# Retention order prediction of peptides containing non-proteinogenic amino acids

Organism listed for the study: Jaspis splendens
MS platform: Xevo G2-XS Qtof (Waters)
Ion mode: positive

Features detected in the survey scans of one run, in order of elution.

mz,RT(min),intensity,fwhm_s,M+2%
331.170,3.29,3.2e2,1,-
145.926,3.30,2.7e2,1,-
128.945,3.30,3.0e2,1,-
96.958,3.31,5.8e2,3,-
89.507,3.31,3.2e2,1,-
116.113,3.31,2.7e2,1,-
130.970,3.31,3.6e2,1,-
155.003,3.33,3.0e2,1,-
89.508,3.33,2.9e2,2,-
141.957,3.34,5.7e2,2,-
145.928,3.34,3.4e2,3,-
117.934,3.34,3.0e2,1,-
221.082,3.34,4.0e2,1,-
130.961,3.34,3.2e2,1,-
221.086,3.36,2.7e2,1,-
117.933,3.36,2.6e2,1,-
113.963,3.36,3.7e2,3,-
141.956,3.37,5.7e2,3,-
130.968,3.37,4.7e2,2,-
141.960,3.37,6.5e2,2,-
96.965,3.38,3.4e2,1,-
130.971,3.39,5.1e2,1,-
385.023,3.39,3.6e2,3,-
89.505,3.40,3.4e2,1,-
116.108,3.40,2.9e2,2,-
99.513,3.40,2.9e2,1,-
145.930,3.40,4.3e2,1,-
305.066,3.41,4.1e2,2,-
128.949,3.41,3.7e2,1,-
128.952,3.42,4.0e2,2,-
145.926,3.42,3.9e2,1,-
130.966,3.42,4.3e2,1,-
141.958,3.42,6.4e2,2,-
290.076,3.42,4.2e2,1,-
292.091,3.43,3.6e2,1,-
360.174,3.44,2.9e2,0,-
331.169,3.45,2.8e2,1,-
290.078,3.45,2.8e2,1,-
89.506,3.46,3.5e2,1,-
113.968,3.46,3.2e2,1,-
